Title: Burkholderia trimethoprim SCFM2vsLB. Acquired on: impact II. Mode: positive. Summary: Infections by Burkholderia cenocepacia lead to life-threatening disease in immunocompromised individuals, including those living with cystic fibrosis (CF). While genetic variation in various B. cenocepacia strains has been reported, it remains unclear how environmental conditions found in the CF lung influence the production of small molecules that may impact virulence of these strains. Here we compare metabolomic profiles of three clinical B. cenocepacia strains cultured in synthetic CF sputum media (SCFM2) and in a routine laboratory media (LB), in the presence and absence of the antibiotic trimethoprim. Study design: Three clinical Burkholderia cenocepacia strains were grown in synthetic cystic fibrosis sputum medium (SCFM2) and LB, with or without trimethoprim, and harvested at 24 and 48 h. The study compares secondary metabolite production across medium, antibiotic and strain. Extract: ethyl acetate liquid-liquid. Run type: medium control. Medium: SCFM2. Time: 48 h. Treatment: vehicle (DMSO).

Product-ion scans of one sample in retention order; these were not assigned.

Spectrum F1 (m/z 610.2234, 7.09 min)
dominant (> 50 %) at m/z 318.1106.
major (20–50 %) at m/z 130.0652.
minor (5–20 %) at m/z 315.1011	462.6615.

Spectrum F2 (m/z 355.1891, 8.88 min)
dominant (> 50 %) at m/z 120.0806.
major (20–50 %) at m/z 70.0647	159.0922	166.0863.
minor (5–20 %) at m/z 130.0650	144.0808	256.1448	261.1604.
trace (≤ 5 %) at m/z 170.0605.

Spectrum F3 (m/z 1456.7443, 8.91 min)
dominant (> 50 %) at m/z 748.3813	1456.7448.
major (20–50 %) at m/z 449.2183	488.2291	709.3709.
minor (5–20 %) at m/z 256.1449	261.1592	284.1392	358.2129	516.2975	544.2919.

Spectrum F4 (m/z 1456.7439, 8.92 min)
dominant (> 50 %) at m/z 748.3816	1456.7422.
major (20–50 %) at m/z 449.2179	488.2297	709.3702.
minor (5–20 %) at m/z 256.1441	284.1392	358.2129	516.2972	544.2919.

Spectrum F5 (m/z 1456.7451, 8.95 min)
dominant (> 50 %) at m/z 748.3824	1456.7452.
major (20–50 %) at m/z 449.2188	488.2300	709.3707.
minor (5–20 %) at m/z 256.1449	284.1392	358.2130	516.2972	544.2917.
trace (≤ 5 %) at m/z 261.1609	731.3517.

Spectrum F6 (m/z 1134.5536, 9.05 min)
dominant (> 50 %) at m/z 488.2297	748.3804.
major (20–50 %) at m/z 256.1447	284.1393.
minor (5–20 %) at m/z 261.1605	358.2142	391.1760	516.2982	544.2928.

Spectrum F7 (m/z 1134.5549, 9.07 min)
dominant (> 50 %) at m/z 488.2298	748.3811.
major (20–50 %) at m/z 256.1451	284.1398.
minor (5–20 %) at m/z 261.1592	358.2137	391.1771	516.3004.

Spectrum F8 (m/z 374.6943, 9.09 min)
dominant (> 50 %) at m/z 120.0808	130.0652	159.0919	188.0710.
major (20–50 %) at m/z 86.0962.
minor (5–20 %) at m/z 132.0806	205.0972	256.1447.

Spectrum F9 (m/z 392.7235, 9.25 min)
dominant (> 50 %) at m/z 120.0805.
major (20–50 %) at m/z 70.0645	166.0870.
minor (5–20 %) at m/z 210.1599	217.1341.
trace (≤ 5 %) at m/z 358.2158.

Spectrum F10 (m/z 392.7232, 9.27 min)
dominant (> 50 %) at m/z 120.0807.
major (20–50 %) at m/z 70.0648	166.0864.
minor (5–20 %) at m/z 183.1506	217.1330	313.1552	375.2400.

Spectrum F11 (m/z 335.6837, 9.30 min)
dominant (> 50 %) at m/z 120.0809.
minor (5–20 %) at m/z 70.0650	166.0862.

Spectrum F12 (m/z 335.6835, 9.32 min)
dominant (> 50 %) at m/z 120.0805.
major (20–50 %) at m/z 166.0860.
minor (5–20 %) at m/z 70.0645	261.1611.

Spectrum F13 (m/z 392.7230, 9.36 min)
dominant (> 50 %) at m/z 120.0806.
major (20–50 %) at m/z 166.0864.
minor (5–20 %) at m/z 70.0649	217.1338	245.1284	313.1553	358.2133	375.2385.
trace (≤ 5 %) at m/z 167.1179	183.1494.

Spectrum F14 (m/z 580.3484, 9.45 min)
dominant (> 50 %) at m/z 376.2596.
minor (5–20 %) at m/z 120.0806	217.1338	245.1290.

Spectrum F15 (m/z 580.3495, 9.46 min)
dominant (> 50 %) at m/z 376.2592.
minor (5–20 %) at m/z 217.1340	245.1284	410.2086.
trace (≤ 5 %) at m/z 70.0648	313.1547.

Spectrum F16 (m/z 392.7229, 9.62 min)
dominant (> 50 %) at m/z 120.0805.
major (20–50 %) at m/z 70.0647	376.2595.
minor (5–20 %) at m/z 166.0862	183.1488	217.1343	245.1286.
trace (≤ 5 %) at m/z 167.1172	313.1549.

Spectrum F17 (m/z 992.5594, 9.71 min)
dominant (> 50 %) at m/z 286.1549	992.5585.
major (20–50 %) at m/z 159.0914	277.1554	300.1707	318.1811	399.2394.
minor (5–20 %) at m/z 127.0862	258.1609	463.2360.
trace (≤ 5 %) at m/z 136.0747.

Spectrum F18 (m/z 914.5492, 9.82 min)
dominant (> 50 %) at m/z 914.5496.
major (20–50 %) at m/z 159.0912	199.1441	286.1552	300.1708.
minor (5–20 %) at m/z 272.1758	318.1807	399.2404	498.3083.
trace (≤ 5 %) at m/z 72.0807	127.0867.

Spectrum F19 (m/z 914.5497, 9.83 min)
dominant (> 50 %) at m/z 914.5479.
major (20–50 %) at m/z 159.0916	199.1440	286.1552	300.1705.
minor (5–20 %) at m/z 72.0803	318.1806	399.2386	484.2921.

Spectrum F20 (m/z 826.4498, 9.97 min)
dominant (> 50 %) at m/z 157.0971	217.1339	245.1287	410.2082	826.4489.
major (20–50 %) at m/z 70.0647	120.0807	252.1712	313.1550.
minor (5–20 %) at m/z 233.1648	254.1503	261.1600	270.1812	286.1555	304.1660	392.1969	401.2207	417.2513.

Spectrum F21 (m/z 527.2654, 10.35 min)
dominant (> 50 %) at m/z 527.2661.
major (20–50 %) at m/z 130.0648	159.0916.
minor (5–20 %) at m/z 470.7231.

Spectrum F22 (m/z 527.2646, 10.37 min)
dominant (> 50 %) at m/z 527.2646.
major (20–50 %) at m/z 130.0648	159.0914.
minor (5–20 %) at m/z 470.7220	520.2723.

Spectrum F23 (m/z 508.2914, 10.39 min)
dominant (> 50 %) at m/z 159.0917.
major (20–50 %) at m/z 86.0962	127.0865	130.0652	132.1018	272.1761	286.1556	300.1710	318.1815.
minor (5–20 %) at m/z 141.1020	144.0807	170.0600	187.0866	255.1501	258.1603	399.2386	431.2657.
trace (≤ 5 %) at m/z 442.7448.

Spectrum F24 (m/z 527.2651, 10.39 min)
dominant (> 50 %) at m/z 527.2646.
major (20–50 %) at m/z 130.0648	159.0915.
minor (5–20 %) at m/z 377.6892	470.7238.

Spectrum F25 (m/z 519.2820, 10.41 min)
dominant (> 50 %) at m/z 519.2824.
major (20–50 %) at m/z 72.0803.
minor (5–20 %) at m/z 127.0864	132.0804	159.0920	187.0864	258.1597.
trace (≤ 5 %) at m/z 286.1556	340.1646.

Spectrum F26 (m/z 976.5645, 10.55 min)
dominant (> 50 %) at m/z 976.5632.
major (20–50 %) at m/z 159.0917	261.1597	286.1552	300.1716	318.1814	399.2393.
minor (5–20 %) at m/z 127.0862	258.1592	272.1766	374.2434	447.2396.
trace (≤ 5 %) at m/z 86.0966	546.3046.

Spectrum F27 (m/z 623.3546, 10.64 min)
dominant (> 50 %) at m/z 159.0916.
major (20–50 %) at m/z 231.1124	248.1395	272.1759	286.1549	300.1709	623.3530.
minor (5–20 %) at m/z 127.0864	187.0869	361.2235	399.2385	547.3031	585.3173	592.8267.
trace (≤ 5 %) at m/z 413.2536	614.3476.

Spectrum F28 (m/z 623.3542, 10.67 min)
dominant (> 50 %) at m/z 159.0916.
major (20–50 %) at m/z 231.1132	248.1393	272.1758	286.1553	300.1705	623.3538.
minor (5–20 %) at m/z 86.0960	127.0865	130.0649	132.0808	187.0867	258.1605	361.2231	399.2386	547.3048	585.3177	592.3266.

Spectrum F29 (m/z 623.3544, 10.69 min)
dominant (> 50 %) at m/z 159.0914.
major (20–50 %) at m/z 231.1130	248.1392	272.1764	286.1544	300.1710	623.3533.
minor (5–20 %) at m/z 127.0858	132.0805	187.0878	399.2397	413.2548	540.0076	592.3235.

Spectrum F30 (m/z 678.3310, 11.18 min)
dominant (> 50 %) at m/z 678.3306.
major (20–50 %) at m/z 159.0919.
minor (5–20 %) at m/z 70.0647	120.0802.

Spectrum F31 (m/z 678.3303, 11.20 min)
dominant (> 50 %) at m/z 678.3314.
major (20–50 %) at m/z 159.0920.
minor (5–20 %) at m/z 70.0648	120.0804.
trace (≤ 5 %) at m/z 256.1457.

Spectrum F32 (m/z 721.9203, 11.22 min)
dominant (> 50 %) at m/z 159.0918	248.1398.
major (20–50 %) at m/z 231.1133	300.1713	691.3942.
minor (5–20 %) at m/z 86.0961	130.0652	132.0809	171.1493	187.0867	199.1444	272.1761	286.1565	361.2237	399.2405	486.2510	547.3035.
trace (≤ 5 %) at m/z 298.2134.

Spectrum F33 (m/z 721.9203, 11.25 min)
dominant (> 50 %) at m/z 159.0916	248.1395.
major (20–50 %) at m/z 231.1129	300.1708	691.3951.
minor (5–20 %) at m/z 86.0962	130.0650	132.0804	160.0949	171.1493	187.0865	199.1442	272.1761	286.1555	361.2238	399.2393	486.2506	547.3030.

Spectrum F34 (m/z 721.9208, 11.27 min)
dominant (> 50 %) at m/z 159.0915	248.1394.
major (20–50 %) at m/z 231.1128	300.1709	691.8954	721.9202.
minor (5–20 %) at m/z 86.0961	130.0650	132.0805	171.1494	187.0868	199.1440	272.1763	286.1547	361.2232	399.2397	486.2514	547.3030.

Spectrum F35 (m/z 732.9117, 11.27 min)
dominant (> 50 %) at m/z 732.9115.
major (20–50 %) at m/z 159.0915	171.1490	199.1438.
minor (5–20 %) at m/z 72.0803	231.1129	248.1395.
trace (≤ 5 %) at m/z 130.0646	286.1549	300.1708	385.2245.

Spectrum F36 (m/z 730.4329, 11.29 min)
dominant (> 50 %) at m/z 159.0914	171.1489	199.1443.
major (20–50 %) at m/z 72.0803.
minor (5–20 %) at m/z 130.0648	300.1714.

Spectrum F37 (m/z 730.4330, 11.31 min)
dominant (> 50 %) at m/z 159.0918	199.1442.
major (20–50 %) at m/z 72.0802.
minor (5–20 %) at m/z 298.2122.

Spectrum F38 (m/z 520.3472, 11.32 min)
dominant (> 50 %) at m/z 138.0549	204.0867.
major (20–50 %) at m/z 126.0548	144.0653.
minor (5–20 %) at m/z 84.0441.

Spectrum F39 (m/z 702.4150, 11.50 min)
dominant (> 50 %) at m/z 159.0916.
major (20–50 %) at m/z 231.1130	248.1395	672.3917	702.4159.
minor (5–20 %) at m/z 130.0652	171.1496	199.1441	272.1754	300.1702	361.2232	547.3042.
trace (≤ 5 %) at m/z 447.2389.

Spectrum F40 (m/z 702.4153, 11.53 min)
dominant (> 50 %) at m/z 159.0917	248.1394.
major (20–50 %) at m/z 231.1130	300.1714	671.8890	702.4153.
minor (5–20 %) at m/z 86.0960	132.0804	171.1487	199.1441	272.1755	361.2255	447.2397.

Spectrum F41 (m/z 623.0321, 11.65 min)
dominant (> 50 %) at m/z 159.0914	540.0072.
major (20–50 %) at m/z 331.9539	393.9707.

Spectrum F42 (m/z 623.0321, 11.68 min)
dominant (> 50 %) at m/z 159.0916	540.0062.
major (20–50 %) at m/z 331.9554	393.9716.

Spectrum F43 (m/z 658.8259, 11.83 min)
dominant (> 50 %) at m/z 658.8248.
major (20–50 %) at m/z 159.0913.
minor (5–20 %) at m/z 70.0646	120.0803.
trace (≤ 5 %) at m/z 233.1658.

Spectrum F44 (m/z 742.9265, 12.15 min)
dominant (> 50 %) at m/z 241.1544	340.2231.
major (20–50 %) at m/z 72.0804	159.0916	248.1398	300.1704.
minor (5–20 %) at m/z 130.0646	231.1129	272.1759	413.2550	486.2509	526.3018	639.3826	712.4006.

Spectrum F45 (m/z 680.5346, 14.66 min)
dominant (> 50 %) at m/z 353.2660.
major (20–50 %) at m/z 350.2581	515.3960.
minor (5–20 %) at m/z 231.1427.

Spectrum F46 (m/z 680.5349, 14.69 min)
dominant (> 50 %) at m/z 350.2581	353.2660.
major (20–50 %) at m/z 515.3959.
minor (5–20 %) at m/z 231.1430	354.2697.

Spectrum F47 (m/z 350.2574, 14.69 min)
dominant (> 50 %) at m/z 131.0012	295.1947	350.2567.
major (20–50 %) at m/z 112.0277	313.2054	331.2169.
minor (5–20 %) at m/z 85.1004	95.0850.

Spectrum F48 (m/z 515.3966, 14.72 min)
dominant (> 50 %) at m/z 231.1434	350.2581.
major (20–50 %) at m/z 112.0281	223.0488	295.1947	387.2428	515.3965.
minor (5–20 %) at m/z 85.1011	131.0016	240.1494	313.2047.

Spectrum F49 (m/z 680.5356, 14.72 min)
dominant (> 50 %) at m/z 350.2581	353.2663.
major (20–50 %) at m/z 515.3955.
minor (5–20 %) at m/z 231.1433.

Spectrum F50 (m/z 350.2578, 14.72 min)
dominant (> 50 %) at m/z 131.0012	295.1941	350.2575.
major (20–50 %) at m/z 112.0281	313.2045	331.2158.
minor (5–20 %) at m/z 81.0701	85.1013	95.0851.

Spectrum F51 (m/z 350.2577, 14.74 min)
dominant (> 50 %) at m/z 131.0010	295.1946	313.2058	350.2577.
major (20–50 %) at m/z 112.0279.
minor (5–20 %) at m/z 95.0852.

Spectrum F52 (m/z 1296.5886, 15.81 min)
dominant (> 50 %) at m/z 659.2869.
major (20–50 %) at m/z 660.2911	1296.5880.
minor (5–20 %) at m/z 637.3055	977.9382	1293.0818	1294.0911	1294.5885.

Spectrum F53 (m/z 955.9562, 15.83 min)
dominant (> 50 %) at m/z 637.3062.
major (20–50 %) at m/z 581.2440.

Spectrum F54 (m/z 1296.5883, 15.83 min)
dominant (> 50 %) at m/z 659.2877.
major (20–50 %) at m/z 660.2915	1296.5874.
minor (5–20 %) at m/z 637.3056	977.9362	1293.5876	1294.0927	1294.5874.

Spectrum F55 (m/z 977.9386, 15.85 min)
dominant (> 50 %) at m/z 659.2880	977.9368.
major (20–50 %) at m/z 660.2916.
minor (5–20 %) at m/z 637.3061.
trace (≤ 5 %) at m/z 975.4474.

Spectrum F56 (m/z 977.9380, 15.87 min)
dominant (> 50 %) at m/z 659.2874	977.9377.
major (20–50 %) at m/z 660.2912.
minor (5–20 %) at m/z 637.3077.

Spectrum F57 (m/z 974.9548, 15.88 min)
dominant (> 50 %) at m/z 659.2870.
minor (5–20 %) at m/z 637.3071	974.9475.

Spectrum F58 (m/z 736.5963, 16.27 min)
dominant (> 50 %) at m/z 381.2972.
major (20–50 %) at m/z 378.2894.
minor (5–20 %) at m/z 557.4419.
trace (≤ 5 %) at m/z 245.1593.

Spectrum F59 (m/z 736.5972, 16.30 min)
dominant (> 50 %) at m/z 381.2979.
major (20–50 %) at m/z 378.2899.
minor (5–20 %) at m/z 557.4423.
trace (≤ 5 %) at m/z 245.1597.

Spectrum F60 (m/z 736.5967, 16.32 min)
dominant (> 50 %) at m/z 381.2972.
major (20–50 %) at m/z 378.2891.
minor (5–20 %) at m/z 557.4424.
trace (≤ 5 %) at m/z 245.1588.

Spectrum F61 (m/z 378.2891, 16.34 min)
dominant (> 50 %) at m/z 131.0016	341.2360	378.2895.
major (20–50 %) at m/z 359.2467.
minor (5–20 %) at m/z 85.1018.

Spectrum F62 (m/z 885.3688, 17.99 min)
dominant (> 50 %) at m/z 119.0855	885.3660.
minor (5–20 %) at m/z 377.0559	495.1340	649.2137	689.2440	767.2915	807.3203.

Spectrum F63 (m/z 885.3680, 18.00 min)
dominant (> 50 %) at m/z 119.0854	885.3658.
minor (5–20 %) at m/z 91.0541	377.0555	649.2121	689.2427.
trace (≤ 5 %) at m/z 807.3222.

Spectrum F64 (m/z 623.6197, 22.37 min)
dominant (> 50 %) at m/z 264.2683.
major (20–50 %) at m/z 604.6012	622.0280.
